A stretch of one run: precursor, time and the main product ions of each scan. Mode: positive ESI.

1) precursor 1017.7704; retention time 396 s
Mid: [996.5629 953.4738 889.0297 840.3877 823.5050 772.9785 717.4568 716.9396 716.4421 477.2424 277.1155 259.1037 244.0892 231.1040 228.1361 201.1201 199.1029 187.1422 187.0695 181.0586 173.1257 159.0732 136.0744 101.0706]
High: [824.0044 216.0946 129.1013 120.0790]

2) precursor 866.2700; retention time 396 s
Mid: [823.8563 654.0165 611.3375 545.2952 356.2152 325.1879 302.1149 276.1625 273.1205 262.1353 261.0835 249.1234 247.2167 244.1413 229.1147 228.1348 187.1423 186.0852 159.0872 110.0722 104.0516]
High: [267.1096 203.0968 201.1222 143.1182 136.0751 129.1000 120.0800]

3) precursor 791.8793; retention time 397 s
Mid: [716.9440 716.4467 403.1611 400.1951 356.1465 286.1402 260.1396 259.1066 243.1346 242.1476 240.1329 231.1053 227.1020 201.1225 199.0713 187.1436 186.1231 185.1289 173.1258 171.0765 159.0768 157.0955 102.0536]
High: [216.0974 215.1362 136.0737 129.1014 120.0800]

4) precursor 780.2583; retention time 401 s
Mid: [716.9456 716.4436 356.1415 287.0945 277.1154 243.1339 242.1476 231.0991 227.0993 226.0788 216.0970 215.1373 205.0984 201.1218 199.1801 199.1071 187.1437 185.1641 183.1093 173.1267 159.0883 157.0958 136.0751 130.0473 110.0708 102.0544]
High: [129.1001 120.0797]

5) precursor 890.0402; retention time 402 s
Mid: [773.4832 772.9909 717.4459 716.4444 630.4167 469.2282 316.1123 286.1399 259.1017 244.1296 242.1476 233.0555 231.1126 217.1346 216.0945 213.0895 201.1221 159.0889 136.0745 129.0648 110.0698 102.0545 101.0685]
High: [215.1381 187.0693 173.1253 129.1011 120.0798]

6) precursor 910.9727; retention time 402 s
Mid: [615.2729 524.2971 387.1981 300.1504 242.1456 240.1301 228.1329 199.1072 191.1219 169.1308 139.0866]
High: [469.1561 357.2254 230.1181 227.1024 213.0907 201.1205 200.1372 200.1030 186.1221 173.1255 171.1105 159.0873 136.0745 130.0653 129.1011 120.0788 110.0713]

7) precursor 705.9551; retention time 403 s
Mid: [286.1369 273.1531 259.1082 244.0922 243.1339 231.1192 228.1336 225.1237 216.0952 215.1384 201.1214 199.1792 187.1426 187.0723 186.1222 173.1262 171.0766 169.1302 169.0957 159.0744 143.1170 141.0999 136.0753 129.0648 103.0529 102.0529]
High: [129.1008 120.0794]

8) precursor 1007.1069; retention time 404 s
Mid: [889.5269 889.0258 840.3900 824.5132 772.9852 716.9413 630.4135 477.2423 356.1448 287.0952 277.1147 259.1039 242.1499 233.0939 215.1377 187.1423 187.0703 173.1264 171.0765 136.0747 121.0832 102.0530]
High: [824.0117 823.5110 716.4414 216.0952 129.1013 120.0797]

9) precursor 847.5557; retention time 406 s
Mid: [813.4230 813.1035 571.3117 466.2767 323.1840 312.1582 300.1173 284.1586 260.1398 259.1109 243.1352 233.0909 213.0852 187.1414 187.1037 185.1595 183.1459 171.1076 169.1301 169.0950 167.0800 155.1157 130.0631]
High: [159.0882 136.0748 129.1011 120.0790 110.0705]

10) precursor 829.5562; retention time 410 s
Mid: [823.5120 772.9877 716.4458 474.1956 415.1783 356.1437 260.1104 259.1014 258.1442 243.1394 227.0998 226.0797 216.0974 213.0954 205.0972 201.1215 198.0838 197.1301 173.1269 169.0980 159.0743 136.0745 130.1012 129.0641 110.0696 102.0532]
High: [129.1013 120.0795]

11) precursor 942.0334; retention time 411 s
Mid: [824.0060 773.4844 716.4436 630.4284 356.1391 344.0906 260.1410 259.1063 240.0970 233.0594 227.1012 216.0977 215.1359 205.0997 201.1212 198.0849 187.1418 173.1255 143.1146 136.0742 121.0831 110.0706 104.0514 102.0533 101.0699]
High: [823.4915 129.1012 120.0792]

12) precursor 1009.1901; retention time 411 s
Mid: [997.0840 940.0554 717.4485 716.9344 630.9339 477.2356 400.1832 391.1615 356.1397 317.1499 260.1145 259.1049 243.1352 234.1243 233.0565 215.1391 198.0859 187.0697 186.1211 173.1291 143.1130 102.0547]
High: [824.0020 823.5134 716.4379 216.0949 129.0999 120.0791]

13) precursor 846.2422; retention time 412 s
Mid: [630.3319 470.3019 355.1752 339.1578 286.1342 272.1724 232.1127 228.1317 226.1151 216.0988 213.0839 211.1160 199.1087 187.1069 183.1456 167.0872 144.1206 115.0835 104.0506]
High: [240.1292 201.1192 197.1234 186.1199 159.0899 136.0749 129.1002 120.0787 110.0704]

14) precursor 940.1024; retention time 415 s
Mid: [889.5209 773.9896 772.9857 716.9617 537.3126 364.1486 346.1312 310.0983 298.1763 259.1070 244.0916 243.1346 233.0957 207.1122 186.1251 159.0948 156.0983 110.0693 102.0519]
High: [824.0111 823.5047 716.4411 242.1473 216.0957 136.0743 129.1001 120.0793 103.0529]

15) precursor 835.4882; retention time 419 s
Mid: [750.5134 563.2702 470.2545 456.1814 383.1951 261.1115 244.0872 240.1376 229.1186 228.1309 215.1349 213.0886 211.1404 186.1193 185.1295 169.0989 130.1035 110.0693 104.0507]
High: [201.1217 198.1226 185.0916 183.1469 159.0897 136.0759 130.0633 129.1001 120.0800]

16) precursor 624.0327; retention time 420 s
Low: [624.0332 475.9916 455.9849 415.9718 413.9755 393.9686 331.9519]
Mid: [558.0154 540.0047 477.9868]
High: [622.0290]

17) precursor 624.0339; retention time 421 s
Low: [624.0333 558.0154 541.0057 477.9883 475.9918 455.9867 413.9749 393.9682]
Mid: [540.0047]
High: [622.0291]

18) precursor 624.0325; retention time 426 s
Low: [624.0331 558.0162 541.0052 475.9917 455.9872 415.9704 393.9701]
Mid: [540.0047 477.9890]
High: [622.0291]

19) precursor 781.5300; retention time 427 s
Mid: [286.1370 275.1743 249.1209 240.1345 215.1340 203.0932 202.1194 201.1209 198.1187 197.1253 189.1024 187.1434 173.1267 171.0707 153.1016 141.1012 132.0794 131.0667 121.0835 115.0867 102.0531]
High: [213.0857 159.0900 136.0749 130.0626 129.1012 120.0795 110.0695]

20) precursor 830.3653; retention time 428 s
Mid: [808.3984 454.2403 371.2050 286.1214 284.1274 259.1107 226.1490 216.0987 200.1390 199.0673 185.0887 173.1276 172.1078 172.0714 171.0753 169.0586 155.0805 143.1151 141.1019 132.0786 110.0695]
High: [169.1320 159.0892 136.0752 130.0642 129.1008 120.0795 102.0528]

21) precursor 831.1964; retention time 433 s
Mid: [716.4456 399.2155 391.1658 373.1799 373.1525 309.1525 249.1264 243.1336 233.0951 228.1006 226.1516 226.1180 216.0944 212.1051 207.1139 185.0906 183.1467 173.1298 172.0721 141.0999 130.0622 121.0824 110.0690]
High: [171.1093 159.0892 136.0736 129.1014 120.0789]

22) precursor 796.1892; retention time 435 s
Mid: [648.3253 303.1022 302.1685 265.1220 264.1098 228.1316 227.1739 213.0833 203.0978 203.0619 201.1217 195.1110 185.0892 183.1507 183.1140 169.1325 143.1149 141.1073 130.1035 130.0633 116.0686 102.0534]
High: [200.1407 159.0897 136.0746 129.1003 120.0798 110.0700]

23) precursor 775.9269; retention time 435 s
Mid: [713.3615 619.3305 369.2115 358.1460 341.2144 302.0980 272.1198 258.1216 242.1438 240.1393 231.1188 226.1557 226.1180 209.0931 201.1190 198.1221 188.0700 173.0745 171.1125 132.0784 130.0667 102.0514]
High: [213.0827 159.0915 136.0742 129.1012 120.0791 110.0710]

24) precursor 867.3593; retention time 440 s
Mid: [755.3843 713.3654 663.3022 559.3048 509.2318 417.2442 266.1511 261.1309 245.1307 244.0873 239.1472 228.1316 213.0817 201.1196 187.0719 186.1241 185.0874 173.1279 171.0745 170.0580 160.0898 130.0638]
High: [187.1068 159.0911 136.0752 129.1010 120.0803 110.0709]

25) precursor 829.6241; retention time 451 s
Mid: [818.3992 565.7306 318.1475 273.1165 258.1125 240.1326 231.1131 231.0538 229.1130 226.1564 187.1072 187.0714 171.0788 143.1148]
High: [243.1324 233.1624 216.0977 213.0843 198.1237 186.1236 159.0897 157.0958 137.0799 136.0734 129.1003 120.0792 110.0697 102.0528]

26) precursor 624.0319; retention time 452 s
Low: [624.0331 558.0148 477.9886 475.9925 455.9867 413.9751 393.9692]
Mid: [540.0045]
High: [622.0292]

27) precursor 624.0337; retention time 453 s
Low: [624.0321 558.0163 541.0063 475.9918 455.9856 413.9753 393.9691 331.9514]
Mid: [540.0052 477.9880]
High: [622.0289]

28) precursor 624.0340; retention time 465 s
Low: [624.0317 558.0149 477.9869 475.9911 455.9854 413.9750 393.9701]
Mid: [540.0057]
High: [622.0291]

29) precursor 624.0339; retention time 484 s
Low: [624.0327 558.0147 475.9915 455.9866 415.9709 393.9681]
Mid: [540.0045 477.9878]
High: [622.0290]

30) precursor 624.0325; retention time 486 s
Low: [624.0303 558.0147 477.9882 475.9926 455.9854 415.9709 393.9684 331.9517]
Mid: [540.0049]
High: [622.0288]

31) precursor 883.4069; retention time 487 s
Mid: [630.8260 617.2822 595.3908 567.3168 530.2751 486.2325 477.2444 391.1537 360.2057 341.1497 259.0878 242.1440 241.0881 231.0945 212.0978 207.1113 205.0992 187.1072 186.1194 185.1639 173.0910 172.1135 169.0979 152.1401]
High: [159.0887 136.0736 129.0999 120.0794]

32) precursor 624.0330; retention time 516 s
Low: [558.0178 475.9925 455.9860 415.9707 413.9753 393.9673]
Mid: [540.0047 477.9879]
High: [622.0287]

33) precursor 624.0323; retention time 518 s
Low: [558.0150 475.9929 455.9846 413.9751 393.9698]
Mid: [540.0044 477.9870]
High: [622.0292]

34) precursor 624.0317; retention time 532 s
Low: [624.0320 558.0151 475.9906 455.9846 415.9702 413.9745 393.9689 331.9519]
Mid: [540.0047 477.9884]
High: [622.0286]

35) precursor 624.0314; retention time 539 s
Low: [624.0309 558.0143 475.9922 455.9859 415.9712 413.9756 393.9682 331.9512]
Mid: [540.0044 477.9883]
High: [622.0286]

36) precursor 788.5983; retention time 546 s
Mid: [737.4031 707.8808 650.3411 603.5281 577.5460 549.2942 545.2159 530.7755 490.7152 406.1807 390.7144 361.6760 320.1335 287.1355 226.1522 215.1372 199.1211 197.0955 186.0689 185.0773 159.0901 157.0609 136.0737 130.0629 111.0747 110.0693]
High: [184.0709 129.0988]

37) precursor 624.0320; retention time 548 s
Low: [624.0312 558.0157 475.9918 455.9862 415.9715 413.9751 393.9690 331.9527]
Mid: [540.0041 477.9888]
High: [622.0291]

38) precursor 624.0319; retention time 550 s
Low: [624.0317 558.0167 475.9912 455.9850 413.9742 393.9689]
Mid: [540.0047 477.9880]
High: [622.0289]

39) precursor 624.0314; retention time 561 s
Low: [624.0316 558.0146 541.0056 475.9917 455.9854 415.9726 413.9756 393.9687 331.9512]
Mid: [540.0049 477.9882]
High: [622.0287]

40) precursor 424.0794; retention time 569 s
Mid: [390.0666 366.7788 358.8126 352.8469 279.0487 278.0217 270.8187 266.9553 239.9689 235.0262 211.9526 204.9577 199.9805 196.9767 193.9808 182.9692 181.9643 177.9755 167.9854 150.0267 149.1296 139.0753 131.9685 128.9610]
High: [221.9590 195.9782 149.9753 149.0210]

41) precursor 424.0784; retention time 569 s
Mid: [325.9034 324.7775 308.9023 296.0306 289.2954 266.9552 258.0927 248.9457 245.9960 237.0246 222.9594 217.0356 202.0378 193.9560 181.9661 178.9781 177.9733 167.9876 163.9331 163.0156 150.0256 149.9748 133.9336 105.0316 98.9611]
High: [239.9717 221.9600 149.0219]

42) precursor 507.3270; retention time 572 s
Mid: [468.7469 460.1917 460.1448 442.1594 422.8829 420.9108 412.1115 406.0606 383.1679 373.0794 355.8965 317.3866 300.0230 274.9001 274.8342 259.1220 253.9610 241.0374 238.9861 226.0952 220.9893 220.0535 201.1346 191.0449 170.1191 161.1630 157.0161]
High: [507.3268]

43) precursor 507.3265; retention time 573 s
Mid: [465.1005 444.9182 438.4970 412.7375 383.1253 372.8377 355.0871 355.0160 327.0457 316.9973 295.1914 289.9417 273.1201 272.9821 260.1119 259.1190 255.0775 243.1249 242.9514 204.0381 171.0635 169.9612 168.0281 150.9436 145.0098 138.1300 128.0237]
High: [507.3264]

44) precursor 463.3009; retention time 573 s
Mid: [424.7656 419.1836 417.6669 399.1487 381.7841 377.2017 371.0934 368.7383 312.7434 302.8221 302.1461 299.0015 296.3367 231.9554 205.1038 204.0462 199.0944 194.0793 188.0347 184.0113 171.0590 165.9500 161.0684 152.8766 152.0593 139.0778 136.9457]
High: [463.3003]

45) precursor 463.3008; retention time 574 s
Mid: [435.1483 419.1695 389.2762 375.0326 343.8169 343.2127 337.1529 335.0568 326.1476 322.9211 302.2205 299.0083 294.3075 261.1131 253.0623 245.0846 217.0474 188.8943 181.0321 153.0020 151.9441 150.1411 142.0046 141.9881 140.9973 136.9318 115.9627]
High: [463.3008]

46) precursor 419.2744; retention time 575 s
Mid: [375.7605 356.2170 337.0537 331.2218 293.8166 257.2377 228.8385 227.8233 222.0812 197.1207 191.9500 191.0093 181.8417 173.0720 172.9910 166.0781 157.0062 155.0620 148.0610 145.0098 142.9609 134.9617 124.9964 111.9438 97.9965 97.0268 93.8787]
High: [419.2725]

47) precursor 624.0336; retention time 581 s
Low: [624.0324 558.0157 477.9870 475.9906 455.9855 393.9685 331.9511]
Mid: [540.0054]
High: [622.0286]

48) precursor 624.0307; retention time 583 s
Low: [624.0342 558.0146 477.9869 475.9922 455.9864 415.9727 413.9753 393.9686 351.9588]
Mid: [540.0043]
High: [622.0289]

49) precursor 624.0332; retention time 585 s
Low: [624.0316 558.0157 541.0106 475.9947 455.9852 415.9697 413.9760 393.9697]
Mid: [540.0051 477.9863]
High: [622.0287]

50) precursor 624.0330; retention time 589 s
Low: [624.0330 558.0143 541.0078 475.9918 455.9868 415.9691 393.9686]
Mid: [540.0050 477.9874]
High: [622.0292]

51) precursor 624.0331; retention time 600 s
Low: [558.0168 475.9919 455.9844 415.9715 393.9695]
Mid: [540.0049 477.9882]
High: [622.0295]

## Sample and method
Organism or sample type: Homo sapiens
MS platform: maXis
Material: gastrointestinal mucosal biopsy or stool
Method: aqueous extract, maXis
Data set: Human dataset
Tags: Human, Gastrointestinal tract
